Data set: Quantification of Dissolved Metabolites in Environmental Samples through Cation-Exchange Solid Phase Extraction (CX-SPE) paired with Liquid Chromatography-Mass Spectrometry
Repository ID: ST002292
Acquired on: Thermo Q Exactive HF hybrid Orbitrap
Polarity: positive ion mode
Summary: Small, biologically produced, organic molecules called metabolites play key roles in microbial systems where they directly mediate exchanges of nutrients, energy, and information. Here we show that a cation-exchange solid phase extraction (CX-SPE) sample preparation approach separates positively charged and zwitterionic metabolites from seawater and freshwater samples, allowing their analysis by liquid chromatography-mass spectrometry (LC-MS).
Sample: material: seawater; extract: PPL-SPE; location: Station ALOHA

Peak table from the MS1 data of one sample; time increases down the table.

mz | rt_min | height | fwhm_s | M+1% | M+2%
421.200 | 10.73 | 1.6e4 | 6 | - | -
106.053 | 10.75 | 5.3e4 | 15 | - | -
157.170 | 10.75 | 2.3e4 | 103 | - | -
105.045 | 10.76 | 9.0e4 | 13 | - | -
335.158 | 10.76 | 1.8e4 | 26 | - | -
410.374 | 10.80 | 1.8e4 | 13 | - | -
90.056 | 10.81 | 4.5e4 | 31 | - | -
105.045 | 10.83 | 8.1e4 | 5 | - | -
369.101 | 10.83 | 1.9e4 | 8 | - | -
216.096 | 10.88 | 1.8e4 | 12 | - | -
140.034 | 10.89 | 3.2e4 | 41 | - | -
140.057 | 10.89 | 2.6e4 | 121 | - | -
148.097 | 10.91 | 1.8e4 | 40 | - | -
421.173 | 10.91 | 1.7e4 | 13 | - | -
106.053 | 10.92 | 5.4e4 | 47 | - | -
150.092 | 10.92 | 1.8e4 | 25 | - | -
99.067 | 10.92 | 1.7e4 | 13 | - | -
405.200 | 10.94 | 1.3e5 | 202 | - | -
179.065 | 10.94 | 3.3e4 | 56 | - | -
133.063 | 10.96 | 2.5e4 | 12 | - | -
135.055 | 10.96 | 1.8e4 | 78 | - | -
137.107 | 10.96 | 1.7e4 | 16 | - | -
105.045 | 10.97 | 9.5e4 | 7 | - | -
209.013 | 10.99 | 2.4e4 | 183 | - | -
430.023 | 10.99 | 1.9e4 | 81 | - | -
152.071 | 10.99 | 1.6e4 | 12 | - | -
311.124 | 11.00 | 2.6e4 | 40 | - | -
141.983 | 11.00 | 2.4e4 | 166 | - | -
341.087 | 11.00 | 2.1e4 | 15 | - | -
240.087 | 11.02 | 2.3e4 | 23 | - | -
250.178 | 11.04 | 1.8e4 | 145 | - | -
105.045 | 11.07 | 8.9e4 | 10 | - | -
174.087 | 11.07 | 2.9e4 | 72 | - | -
396.917 | 11.07 | 1.8e4 | 41 | - | -
233.063 | 11.08 | 4.0e4 | 13 | - | -
225.087 | 11.08 | 3.2e4 | 22 | - | -
115.964 | 11.08 | 2.0e4 | 176 | - | -
98.985 | 11.10 | 1.7e4 | 94 | - | -
126.078 | 11.12 | 2.6e4 | 55 | - | -
164.093 | 11.13 | 1.8e4 | 11 | - | -
337.140 | 11.13 | 1.7e4 | 16 | - | -
207.018 | 11.16 | 5.8e4 | 189 | - | -
156.991 | 11.16 | 3.8e4 | 202 | - | -
133.064 | 11.16 | 2.2e4 | 22 | - | -
203.053 | 11.18 | 2.7e4 | 50 | - | -
132.077 | 11.21 | 1.9e4 | 18 | - | -
93.041 | 11.23 | 1.1e5 | 299 | - | -
193.002 | 11.23 | 5.4e4 | 192 | - | -
245.079 | 11.23 | 5.0e4 | 213 | - | -
322.910 | 11.25 | 1.7e4 | 28 | - | -
382.877 | 11.26 | 1.9e4 | 46 | - | -
165.991 | 11.26 | 1.8e4 | 182 | - | -
139.988 | 11.28 | 6.0e4 | 195 | - | -
97.065 | 11.28 | 1.8e4 | 129 | - | -
113.060 | 11.28 | 1.8e4 | 295 | - | -
379.244 | 11.29 | 2.1e4 | 10 | - | -
397.398 | 11.33 | 2.1e4 | 52 | - | -
137.082 | 11.36 | 5.8e4 | 4 | - | -
154.098 | 11.36 | 4.9e4 | 4 | - | -
114.103 | 11.36 | 4.4e4 | 4 | - | -
130.098 | 11.36 | 4.2e4 | 14 | - | -
139.098 | 11.36 | 3.7e4 | 9 | - | -
99.067 | 11.36 | 2.8e4 | 6 | - | -
170.093 | 11.36 | 2.4e4 | 10 | - | -
178.108 | 11.36 | 2.3e4 | 14 | - | -
179.093 | 11.36 | 2.3e4 | 19 | - | -
193.109 | 11.36 | 2.3e4 | 7 | - | -
239.149 | 11.36 | 2.0e4 | 69 | - | -
74.080 | 11.36 | 2.0e4 | 18 | - | -
164.093 | 11.36 | 2.0e4 | 9 | - | -
207.124 | 11.36 | 1.9e4 | 38 | - | -
195.088 | 11.36 | 1.7e4 | 8 | - | -
152.118 | 11.36 | 1.6e4 | 11 | - | -
354.337 | 11.38 | 2.6e4 | 5 | - | -
158.986 | 11.39 | 1.6e4 | 160 | - | -
291.069 | 11.41 | 2.6e4 | 81 | - | -
397.020 | 11.46 | 8.7e4 | 17 | - | -
564.144 | 11.46 | 2.2e4 | 13 | - | -
106.050 | 11.46 | 2.0e4 | 45 | - | -
141.047 | 11.47 | 5.2e4 | 28 | - | -
371.092 | 11.47 | 2.0e4 | 91 | - | -
161.129 | 11.49 | 5.0e4 | 170 | - | -
352.059 | 11.49 | 4.2e4 | 13 | - | -
431.033 | 11.49 | 3.3e4 | 19 | - | -
453.015 | 11.49 | 3.2e4 | 15 | - | -
419.001 | 11.49 | 3.1e4 | 13 | - | -
474.997 | 11.49 | 2.7e4 | 12 | - | -
313.996 | 11.49 | 1.8e4 | 124 | - | -
135.067 | 11.50 | 1.9e4 | 48 | - | -
112.062 | 11.52 | 9.0e4 | 12 | - | -
96.056 | 11.52 | 7.3e4 | 13 | - | -
120.056 | 11.52 | 4.2e4 | 17 | - | -
97.051 | 11.52 | 2.5e4 | 8 | - | -
85.051 | 11.52 | 2.4e4 | 9 | - | -
84.081 | 11.52 | 1.9e4 | 42 | - | -
122.060 | 11.52 | 1.7e4 | 458 | - | -
148.112 | 11.52 | 1.7e4 | 38 | - | -
209.043 | 11.54 | 9.5e4 | 23 | - | -
70.041 | 11.54 | 2.5e4 | 7 | - | -
133.064 | 11.54 | 2.4e4 | 122 | - | -
67.030 | 11.54 | 1.6e4 | 127 | - | -
105.045 | 11.55 | 8.5e4 | 4 | - | -
143.118 | 11.57 | 2.9e4 | 131 | - | -
92.071 | 11.57 | 2.5e4 | 373 | - | -
181.170 | 11.59 | 1.7e4 | 61 | - | -
106.053 | 11.62 | 4.7e4 | 14 | - | -
309.108 | 11.63 | 3.0e4 | 23 | - | -
108.081 | 11.63 | 1.8e4 | 47 | - | -
105.045 | 11.65 | 7.6e4 | 6 | - | -
146.092 | 11.65 | 6.7e4 | 14 | - | -
178.986 | 11.70 | 3.8e4 | 180 | - | -
105.045 | 11.72 | 7.9e4 | 4 | - | -
164.971 | 11.72 | 2.1e4 | 166 | - | -
194.997 | 11.73 | 2.2e4 | 190 | - | -
180.982 | 11.73 | 1.6e4 | 33 | - | -
400.888 | 11.78 | 4.3e4 | 73 | - | -
126.078 | 11.78 | 2.4e4 | 32 | - | -
291.069 | 11.80 | 2.0e4 | 18 | - | -
230.150 | 11.80 | 1.7e4 | 141 | - | -
377.146 | 11.83 | 7.6e4 | 11 | - | -
372.191 | 11.83 | 2.7e4 | 12 | - | -
407.050 | 11.84 | 1.8e4 | 61 | - | -
192.123 | 11.84 | 1.7e4 | 20 | - | -
148.060 | 11.88 | 4.6e4 | 39 | - | -
106.053 | 11.88 | 4.3e4 | 11 | - | -
365.106 | 11.89 | 9.5e4 | 45 | - | -
360.150 | 11.89 | 3.5e4 | 85 | - | -
356.881 | 11.89 | 2.6e4 | 61 | - | -
335.218 | 11.89 | 2.2e4 | 11 | - | -
240.918 | 11.91 | 2.9e4 | 61 | - | -
322.910 | 11.91 | 2.3e4 | 71 | - | -
430.023 | 11.91 | 1.6e4 | 58 | - | -
106.053 | 11.99 | 4.2e4 | 10 | - | -
131.163 | 12.02 | 2.4e4 | 159 | - | -
105.045 | 12.04 | 7.3e4 | 5 | - | -
176.103 | 12.06 | 2.8e4 | 37 | - | -
276.895 | 12.06 | 1.9e4 | 47 | - | -
336.862 | 12.06 | 1.7e4 | 62 | - | -
278.903 | 12.07 | 9.4e4 | 68 | - | -
335.978 | 12.09 | 2.1e4 | 199 | - | -
186.912 | 12.09 | 1.7e4 | 57 | - | -
105.045 | 12.12 | 7.8e4 | 5 | - | -
382.877 | 12.12 | 2.4e4 | 69 | - | -
198.040 | 12.12 | 2.1e4 | 13 | - | -
338.870 | 12.12 | 2.0e4 | 57 | - | -
378.863 | 12.12 | 2.0e4 | 66 | - | -
396.917 | 12.12 | 1.8e4 | 172 | - | -
134.045 | 12.14 | 1.7e4 | 39 | - | -
105.045 | 12.17 | 7.6e4 | 7 | - | -
218.936 | 12.25 | 7.4e4 | 70 | - | -
294.952 | 12.25 | 5.9e4 | 267 | - | -
300.885 | 12.25 | 5.6e4 | 68 | - | -
587.249 | 12.25 | 3.2e4 | 51 | - | -
140.959 | 12.27 | 5.6e4 | 128 | - | -
145.986 | 12.27 | 2.7e4 | 317 | - | -
322.867 | 12.32 | 2.0e4 | 59 | - | -
112.062 | 12.57 | 5.6e4 | 18 | - | -
126.078 | 12.57 | 2.6e4 | 24 | - | -
242.223 | 12.57 | 2.3e4 | 33 | - | -
70.041 | 12.58 | 2.1e4 | 19 | - | -
505.092 | 12.63 | 2.1e4 | 10 | - | -
437.102 | 12.63 | 2.0e4 | 12 | - | -
371.187 | 12.65 | 1.5e5 | 12 | - | -
399.128 | 12.65 | 1.5e5 | 14 | - | -
393.119 | 12.65 | 7.6e4 | 11 | - | -
483.110 | 12.65 | 6.6e4 | 13 | - | -
435.104 | 12.65 | 6.2e4 | 13 | - | -
461.128 | 12.65 | 6.0e4 | 12 | - | -
337.153 | 12.65 | 5.3e4 | 13 | - | -
379.150 | 12.65 | 3.6e4 | 13 | - | -
374.195 | 12.65 | 2.8e4 | 11 | - | -
143.154 | 12.65 | 2.1e4 | 145 | - | -
527.158 | 12.65 | 2.0e4 | 27 | - | -
731.302 | 12.65 | 1.7e4 | 6 | - | -
588.233 | 12.66 | 9.9e4 | 10 | - | -
398.125 | 12.66 | 3.1e4 | 13 | - | -
108.081 | 12.66 | 1.7e4 | 117 | - | -
291.191 | 12.68 | 2.5e4 | 18 | - | -
89.042 | 12.69 | 2.6e4 | 12 | - | -
457.087 | 12.69 | 2.2e4 | 11 | - | -
252.048 | 12.69 | 1.8e4 | 25 | - | -
521.180 | 12.71 | 2.3e4 | 8 | - | -
543.161 | 12.71 | 2.3e4 | 5 | - | -
167.023 | 12.76 | 1.2e5 | 11 | - | -
127.025 | 12.76 | 8.4e4 | 11 | - | -
228.997 | 12.76 | 6.5e4 | 11 | - | -
294.969 | 12.76 | 3.8e4 | 12 | - | -
378.111 | 12.76 | 2.9e4 | 8 | - | -
246.964 | 12.76 | 1.9e4 | 12 | - | -
400.093 | 12.76 | 1.9e4 | 10 | - | -
311.057 | 12.76 | 1.8e4 | 5 | - | -
333.038 | 12.76 | 1.7e4 | 4 | - | -
195.013 | 12.78 | 2.4e4 | 10 | - | -
172.024 | 12.78 | 2.3e4 | 13 | - | -
167.093 | 12.78 | 1.9e4 | 224 | - | -
587.750 | 12.78 | 1.8e4 | 59 | - | -
216.995 | 12.79 | 9.8e4 | 11 | - | -
181.034 | 12.79 | 9.8e4 | 256 | - | -
105.045 | 12.79 | 7.4e4 | 20 | - | -
238.976 | 12.79 | 5.3e4 | 11 | - | -
